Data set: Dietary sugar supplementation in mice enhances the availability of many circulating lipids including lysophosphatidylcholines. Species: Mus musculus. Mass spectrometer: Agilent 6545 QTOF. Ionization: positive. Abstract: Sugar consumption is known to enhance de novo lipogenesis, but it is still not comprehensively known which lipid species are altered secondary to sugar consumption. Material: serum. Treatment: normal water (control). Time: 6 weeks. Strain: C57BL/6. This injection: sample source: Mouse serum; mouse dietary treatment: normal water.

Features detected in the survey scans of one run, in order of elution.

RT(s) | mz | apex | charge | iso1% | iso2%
164 | 219.1 | 7.3e2 | - | - | -
164 | 231.3 | 5.4e2 | - | - | -
164 | 249.1 | 3.3e2 | - | - | -
165 | 288.3 | 1.8e3 | - | - | -
165 | 674.5 | 1.0e3 | - | - | -
165 | 412.9 | 3.6e2 | - | - | -
166 | 457.3 | 8.3e2 | - | - | -
166 | 396.3 | 5.6e2 | - | - | -
166 | 1496.6 | 4.0e2 | - | - | -
167 | 1122.7 | 8.2e2 | - | - | -
167 | 386.2 | 6.2e2 | - | - | -
167 | 289.3 | 4.0e2 | - | - | -
167 | 348.3 | 4.6e2 | - | - | -
167 | 413.2 | 4.2e2 | - | - | -
167 | 588.8 | 3.5e2 | - | - | -
167 | 1452.7 | 3.0e2 | - | - | -
167 | 760.5 | 2.9e2 | - | - | -
168 | 572.9 | 1.8e3 | - | - | -
168 | 313.1 | 9.0e2 | - | - | -
168 | 391.2 | 3.4e2 | - | - | -
168 | 566.8 | 3.0e2 | - | - | -
169 | 410.2 | 5.8e2 | - | - | -
170 | 251.1 | 1.2e3 | - | - | -
170 | 299.2 | 3.9e2 | - | - | -
170 | 848.5 | 3.1e2 | - | - | -
170 | 324.1 | 2.8e2 | - | - | -
171 | 323.1 | 1.0e3 | - | - | -
172 | 1298.7 | 6.2e2 | - | - | -
172 | 653.4 | 4.4e2 | - | - | -
173 | 242.9 | 3.4e2 | - | - | -
174 | 1276.7 | 6.4e2 | - | - | -
174 | 492.3 | 4.6e2 | - | - | -
174 | 653.9 | 3.7e2 | - | - | -
174 | 536.3 | 3.2e2 | - | - | -
174 | 302.3 | 1.0e3 | - | - | -
174 | 323.3 | 3.0e2 | - | - | -
175 | 609.4 | 7.2e2 | - | - | -
175 | 675.4 | 4.6e2 | - | - | -
175 | 588.8 | 3.2e2 | - | - | -
175 | 606.3 | 3.2e2 | - | - | -
176 | 499.4 | 3.6e2 | - | - | -
177 | 278.2 | 5.4e2 | - | - | -
177 | 522.2 | 4.8e2 | - | - | -
177 | 631.4 | 6.9e2 | - | - | -
177 | 256.3 | 4.7e2 | - | - | -
178 | 449.2 | 7.9e2 | - | - | -
178 | 195.1 | 6.2e2 | - | - | -
178 | 592.3 | 4.4e2 | - | - | -
179 | 387.2 | 3.1e2 | - | - | -
179 | 625.9 | 4.6e2 | - | - | -
179 | 647.4 | 4.0e2 | - | - | -
180 | 587.4 | 9.3e2 | 1 | 36 | -
180 | 609.9 | 6.1e2 | - | - | -
180 | 631.9 | 4.7e2 | - | - | -
180 | 412.9 | 2.9e2 | - | - | -
180 | 587.9 | 7.1e2 | - | - | -
180 | 625.4 | 5.4e2 | - | - | -
180 | 1078.8 | 5.3e2 | - | - | -
180 | 688.5 | 2.8e2 | - | - | -
181 | 566.3 | 6.2e2 | - | - | -
181 | 468.3 | 6.1e2 | - | - | -
181 | 566.9 | 3.4e2 | - | - | -
182 | 603.9 | 3.6e2 | - | - | -
182 | 517.4 | 3.0e2 | - | - | -
182 | 565.4 | 1.2e3 | - | - | -
182 | 732.5 | 5.8e2 | - | - | -
182 | 277.2 | 5.3e2 | - | - | -
183 | 565.9 | 9.2e2 | - | - | -
183 | 603.4 | 5.6e2 | - | - | -
183 | 588.4 | 3.4e2 | - | - | -
183 | 748.8 | 1.2e3 | - | - | -
183 | 516.4 | 9.6e2 | - | - | -
183 | 704.9 | 5.4e2 | - | - | -
183 | 1254.7 | 2.9e2 | - | - | -
184 | 288.3 | 2.8e2 | - | - | -
184 | 543.8 | 8.3e2 | - | - | -
184 | 1025.6 | 5.5e2 | - | - | -
184 | 658.5 | 4.9e2 | - | - | -
184 | 258.3 | 4.4e2 | - | - | -
185 | 760.5 | 3.5e2 | - | - | -
185 | 412.9 | 3.1e2 | - | - | -
185 | 521.3 | 1.3e3 | - | - | -
185 | 264.2 | 1.2e3 | - | - | -
185 | 516.4 | 8.7e2 | - | - | -
185 | 1068.6 | 4.9e2 | 1 | 58 | -
186 | 581.4 | 7.4e2 | - | - | -
186 | 1024.6 | 7.0e2 | - | - | -
186 | 286.3 | 4.4e2 | - | - | -
186 | 245.2 | 4.3e2 | - | - | -
187 | 219.2 | 5.2e2 | - | - | -
187 | 334.2 | 1.3e3 | - | - | -
187 | 486.3 | 9.7e2 | - | - | -
187 | 399.2 | 8.8e2 | - | - | -
187 | 500.3 | 8.6e2 | - | - | -
187 | 559.4 | 8.5e2 | - | - | -
187 | 521.8 | 8.3e2 | - | - | -
187 | 516.4 | 6.6e2 | - | - | -
188 | 336.2 | 4.2e2 | - | - | -
188 | 581.9 | 4.0e2 | - | - | -
188 | 522.3 | 3.8e2 | - | - | -
